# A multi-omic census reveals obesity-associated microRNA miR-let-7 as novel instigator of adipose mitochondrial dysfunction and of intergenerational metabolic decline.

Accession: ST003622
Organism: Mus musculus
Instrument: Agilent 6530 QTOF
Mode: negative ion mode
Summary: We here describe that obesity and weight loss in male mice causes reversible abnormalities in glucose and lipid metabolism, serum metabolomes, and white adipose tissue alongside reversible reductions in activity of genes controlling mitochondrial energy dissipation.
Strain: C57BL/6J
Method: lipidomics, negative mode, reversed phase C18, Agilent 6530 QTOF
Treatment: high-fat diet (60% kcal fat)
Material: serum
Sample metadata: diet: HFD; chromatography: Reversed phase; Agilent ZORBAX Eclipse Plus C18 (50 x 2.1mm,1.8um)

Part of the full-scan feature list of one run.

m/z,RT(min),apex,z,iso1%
866.673,6.59,1.6e4,1,56
948.675,6.59,4.6e3,1,58
860.581,6.59,4.4e3,-,-
942.684,6.64,4.3e3,1,59
800.663,6.64,4.3e4,1,51
768.636,6.64,2.2e4,1,50
828.660,6.64,1.8e4,1,50
848.644,6.64,9.3e3,1,60
882.641,6.64,6.3e3,1,54
860.676,6.64,5.9e3,1,54
157.000,6.64,5.0e3,-,-
910.660,6.64,4.6e3,1,55
1036.698,6.64,3.6e3,1,36
914.656,6.65,4.7e3,1,62
871.692,6.66,7.4e4,1,57
953.693,6.66,1.4e4,1,57
1035.696,6.68,5.8e3,-,-
798.648,6.70,7.8e3,1,53
650.574,6.70,5.8e3,1,48
626.573,6.70,4.7e3,1,47
794.652,6.71,8.3e3,1,60
854.673,6.71,6.9e3,1,54
908.658,6.72,3.7e3,1,63
826.679,6.73,2.3e4,1,56
940.672,6.73,4.2e3,-,-
728.562,6.74,5.2e3,1,52
670.600,6.75,8.9e3,1,51
724.572,6.75,5.0e3,-,-
610.580,6.76,5.0e3,1,51
830.670,6.78,1.0e4,1,57
824.662,6.79,3.6e3,1,64
730.577,6.81,1.2e4,1,51
395.392,6.81,7.3e3,1,33
874.663,6.83,5.2e3,-,-
638.575,6.83,4.1e3,1,51
859.689,6.93,1.5e4,1,56
941.690,6.93,3.7e3,-,-
828.657,6.94,8.0e3,-,-
579.396,6.94,5.2e3,1,49
818.629,6.95,4.5e4,1,50
873.688,6.95,1.1e4,1,47
782.653,6.96,1.7e5,1,52
842.674,6.96,1.3e5,1,54
896.645,6.96,5.0e4,1,53
924.675,6.96,3.5e4,1,54
864.654,6.96,7.7e3,1,54
942.643,6.97,9.7e3,1,60
902.695,6.97,7.4e3,1,64
829.661,6.97,4.2e3,-,-
845.655,6.98,2.4e4,-,-
814.678,6.99,9.1e3,1,56
846.650,7.02,1.5e4,1,41
928.703,7.03,4.8e3,1,51
899.698,7.03,4.5e3,-,-
808.668,7.03,6.6e4,1,54
868.689,7.03,4.9e4,1,55
844.666,7.03,2.6e4,-,-
922.660,7.03,2.2e4,1,55
802.576,7.04,1.4e4,1,52
950.691,7.04,1.4e4,1,56
968.649,7.04,4.8e3,1,72
778.577,7.08,1.8e4,1,55
860.579,7.08,4.0e3,1,52
756.593,7.09,8.6e3,1,54
886.596,7.12,4.2e3,1,61
804.591,7.12,1.9e4,1,49
680.620,7.12,5.5e3,1,54
654.601,7.13,7.6e3,-,-
265.152,7.14,3.7e3,-,-
780.592,7.15,3.6e4,1,51
706.562,7.15,6.6e3,1,54
652.590,7.16,4.0e4,1,44
628.546,7.16,1.2e4,1,43
862.595,7.17,8.0e3,1,54
655.572,7.17,6.1e3,-,-
592.570,7.17,5.1e3,-,-
1175.775,7.18,1.2e4,1,84
806.605,7.26,4.6e3,-,-
679.609,7.27,1.0e4,-,-
873.706,7.28,2.0e4,1,58
955.709,7.28,4.9e3,-,-
732.581,7.28,3.9e3,1,48
956.701,7.28,3.7e3,-,-
796.668,7.29,2.9e4,1,54
856.689,7.29,2.2e4,1,57
938.692,7.29,5.9e3,1,63
654.572,7.29,5.7e3,-,-
832.645,7.30,8.7e3,1,57
886.697,7.30,3.6e3,1,74
910.663,7.31,9.8e3,1,53
859.672,7.31,4.9e3,1,69
828.694,7.32,1.5e4,1,58
826.678,7.38,4.2e3,1,55
678.606,7.41,1.9e4,-,-
654.583,7.41,7.5e3,1,45
728.636,7.45,4.8e3,1,47
681.586,7.45,4.0e3,-,-
698.632,7.46,3.8e4,1,48
752.603,7.46,1.8e4,1,46
674.587,7.46,1.4e4,1,48
638.611,7.46,2.3e4,1,49
668.619,7.48,4.6e3,-,-
704.620,7.49,1.6e4,1,54
758.611,7.49,7.5e3,1,53
680.591,7.49,6.0e3,-,-
701.608,7.50,8.3e3,-,-
642.562,7.52,4.5e3,1,47
664.627,7.53,1.7e4,1,48
700.606,7.54,1.1e4,-,-
727.626,7.54,5.8e3,-,-
724.647,7.55,2.8e4,1,52
666.608,7.55,1.5e4,1,45
778.618,7.55,1.3e4,1,56
702.605,7.55,6.0e3,1,39
59.080,7.56,3.5e3,-,-
808.624,7.60,3.8e3,1,63
692.621,7.61,8.1e3,1,54
873.686,7.61,7.7e3,1,52
810.684,7.62,3.9e4,1,56
870.704,7.62,2.9e4,1,57
846.660,7.62,1.3e4,1,58
952.706,7.62,9.0e3,1,58
924.677,7.63,1.2e4,1,57
900.714,7.63,4.8e3,-,-
970.668,7.63,3.9e3,1,73
984.742,7.66,3.9e3,1,68
709.653,7.75,3.5e3,-,-
766.619,7.77,8.5e3,1,53
715.625,7.78,4.2e3,1,56
652.626,7.79,1.5e4,1,46
688.604,7.79,9.0e3,1,45
712.647,7.80,2.6e4,1,47
529.466,7.81,3.0e5,1,36
986.759,7.82,3.5e3,1,67
711.632,7.83,4.4e3,-,-
680.622,7.84,2.5e5,1,44
620.601,7.84,3.0e4,1,47
666.607,7.84,8.9e3,1,49
656.577,7.85,5.2e4,1,45
734.593,7.85,1.5e4,1,52
683.602,7.86,2.5e4,-,-
706.637,7.91,1.2e5,1,49
682.602,7.91,3.6e4,-,-
684.597,7.91,1.7e4,1,38
736.644,7.91,5.2e3,1,63
646.615,7.92,1.6e4,1,49
709.618,7.92,1.5e4,1,66
760.609,7.92,1.2e4,1,51
527.449,8.02,4.0e4,1,38
682.633,8.05,2.0e4,1,49
684.615,8.10,3.8e3,-,-
780.635,8.11,1.3e4,1,48
726.663,8.12,3.1e4,1,50
666.642,8.12,1.9e4,1,46
702.618,8.12,1.1e4,1,52
729.640,8.13,7.0e3,1,53
708.651,8.14,9.7e3,1,52
752.677,8.15,4.3e3,1,53
1012.774,8.16,4.9e3,1,76
694.637,8.17,4.6e4,1,46
670.593,8.17,1.4e4,1,46
697.620,8.17,7.4e3,1,47
634.615,8.17,6.4e3,-,-
748.608,8.18,6.0e3,1,58
988.774,8.20,4.9e3,1,74
696.652,8.38,9.6e3,1,53
740.677,8.43,4.2e3,-,-
711.634,8.47,1.3e4,1,45
648.632,8.47,1.1e4,1,46
708.652,8.48,7.8e4,1,49
684.608,8.48,2.2e4,1,48
762.624,8.48,9.7e3,1,54
738.665,8.48,4.6e3,1,55
59.080,8.63,3.6e3,-,-
711.669,8.67,5.6e3,1,34
724.682,8.67,3.6e3,1,59
754.692,8.71,4.4e3,1,49
738.699,8.94,5.8e3,1,49
505.501,9.00,3.9e3,-,-
141.116,9.25,2.9e4,-,-
248.965,9.40,3.8e3,-,-
283.035,10.69,3.5e3,-,-
141.116,11.14,3.9e4,-,-
253.219,11.15,4.6e3,-,-
305.218,11.16,6.0e3,-,-
277.186,11.19,4.1e3,-,-
265.150,11.27,5.0e3,-,-
305.218,11.98,4.1e3,-,-
305.217,12.35,4.3e3,-,-
288.013,13.30,4.9e3,-,-
288.014,13.64,5.2e3,-,-
288.016,13.78,4.7e3,-,-
390.004,13.93,3.8e3,-,-
447.018,14.12,3.7e3,-,-
288.013,14.18,5.2e3,-,-
141.116,14.24,3.7e4,-,-
288.016,14.30,5.3e3,-,-
